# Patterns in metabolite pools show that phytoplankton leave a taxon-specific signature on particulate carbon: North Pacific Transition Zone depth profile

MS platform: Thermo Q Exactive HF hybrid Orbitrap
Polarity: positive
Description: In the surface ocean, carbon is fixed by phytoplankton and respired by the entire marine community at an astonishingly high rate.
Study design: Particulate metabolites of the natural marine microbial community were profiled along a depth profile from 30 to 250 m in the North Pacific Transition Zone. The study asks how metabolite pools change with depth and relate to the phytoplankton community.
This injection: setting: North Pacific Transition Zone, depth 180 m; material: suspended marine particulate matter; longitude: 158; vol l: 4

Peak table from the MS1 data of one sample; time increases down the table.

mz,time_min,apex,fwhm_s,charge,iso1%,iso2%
169.097,14.90,2.8e4,8,-,-,-
274.274,14.90,2.7e4,212,-,-,-
251.985,14.91,3.9e4,57,-,-,-
265.104,14.91,3.5e4,43,-,-,-
244.024,14.91,3.4e4,55,-,-,-
227.524,14.91,3.2e4,21,-,-,-
210.113,14.91,2.8e4,193,-,-,-
191.164,14.93,3.1e4,11,-,-,-
180.102,14.93,2.7e4,182,-,-,-
198.185,14.93,2.5e4,22,-,-,-
175.087,14.96,2.4e4,102,-,-,-
152.071,14.97,3.0e4,317,-,-,-
180.159,14.99,3.5e4,40,-,-,-
124.112,14.99,2.5e4,104,-,-,-
188.128,15.00,3.2e4,200,-,-,-
266.007,15.00,2.8e4,40,-,-,-
137.107,15.00,2.6e4,14,-,-,-
105.954,15.02,1.2e5,267,-,-,-
228.232,15.02,2.6e4,126,-,-,-
179.010,15.04,5.5e4,46,-,-,-
827.946,15.04,5.0e4,32,-,-,-
356.938,15.04,3.9e4,56,-,-,-
133.105,15.04,3.0e4,69,-,-,-
339.921,15.05,3.0e4,93,-,-,-
145.979,15.07,1.1e5,261,-,-,-
73.077,15.07,4.3e4,27,-,-,-
284.295,15.07,3.8e4,72,-,-,-
270.279,15.07,3.6e4,179,-,-,-
175.098,15.07,3.0e4,119,-,-,-
150.113,15.07,2.7e4,131,-,-,-
484.961,15.07,2.4e4,10,-,-,-
223.977,15.10,1.4e5,127,-,-,-
162.103,15.10,3.6e4,45,-,-,-
180.113,15.10,2.9e4,209,-,-,-
153.066,15.10,2.4e4,176,-,-,-
74.061,15.16,1.1e5,38,-,-,-
178.098,15.23,2.9e4,141,-,-,-
354.940,15.24,8.1e4,80,-,-,-
149.931,15.24,3.9e4,56,-,-,-
183.102,15.24,3.1e4,159,-,-,-
187.999,15.24,2.7e4,78,-,-,-
314.908,15.24,2.5e4,68,-,-,-
181.108,15.26,3.4e4,153,-,-,-
130.065,15.26,2.6e4,40,-,-,-
91.095,15.35,2.7e4,206,-,-,-
189.160,15.43,3.3e4,19,-,-,-
115.087,15.43,2.7e4,171,-,-,-
397.912,15.49,5.9e4,88,-,-,-
399.911,15.49,5.6e4,89,-,-,-
710.475,15.51,2.5e4,35,-,-,-
236.916,15.54,7.9e4,169,-,-,-
767.972,15.54,3.5e4,40,-,-,-
825.469,15.54,2.9e4,35,-,-,-
171.102,15.54,2.6e4,57,-,-,-
353.207,15.56,3.6e4,77,-,-,-
147.076,15.56,3.1e4,205,-,-,-
154.044,15.56,2.7e4,86,-,-,-
137.082,15.56,2.6e4,110,-,-,-
75.056,15.57,1.3e5,83,-,-,-
183.161,15.57,2.5e4,61,-,-,-
126.055,15.59,2.5e4,179,-,-,-
63.058,15.59,2.4e4,38,-,-,-
74.072,15.60,4.2e4,144,-,-,-
85.040,15.60,2.6e4,357,-,-,-
198.011,15.62,2.5e4,23,-,-,-
210.087,15.64,4.4e4,170,-,-,-
109.102,15.64,4.2e4,434,-,-,-
84.045,15.64,3.6e4,7,-,-,-
400.992,15.64,3.0e4,35,-,-,-
123.965,15.64,2.7e4,38,-,-,-
292.048,15.64,2.4e4,5,-,-,-
165.009,15.65,4.2e4,137,-,-,-
414.989,15.67,3.9e4,36,-,-,-
155.082,15.67,2.6e4,224,-,-,-
190.098,15.67,2.6e4,84,-,-,-
89.035,15.67,2.5e4,296,-,-,-
113.060,15.68,2.6e4,146,-,-,-
156.102,15.68,2.6e4,112,-,-,-
826.468,15.70,2.9e4,36,-,-,-
84.045,15.71,4.0e4,149,-,-,-
150.091,15.71,2.6e4,180,-,-,-
102.055,15.71,2.5e4,136,-,-,-
398.994,15.73,6.1e4,43,-,-,-
136.062,15.73,3.2e4,123,-,-,-
278.212,15.76,4.3e4,272,-,-,-
144.113,15.76,2.6e4,37,-,-,-
400.244,15.78,1.3e5,254,1,25,-
243.207,15.78,2.6e4,147,-,-,-
213.094,15.79,7.3e4,17,-,-,-
365.207,15.79,4.6e4,158,-,-,-
384.221,15.79,3.4e4,140,-,-,-
133.097,15.79,2.8e4,37,-,-,-
107.050,15.79,2.7e4,146,-,-,-
231.124,15.79,2.4e4,13,-,-,-
150.066,15.81,2.6e4,126,-,-,-
826.885,15.81,2.5e4,53,-,-,-
220.916,15.81,2.5e4,44,-,-,-
597.959,15.82,1.2e5,74,-,-,-
712.953,15.82,9.4e4,72,-,-,-
82.053,15.82,2.5e4,118,-,-,-
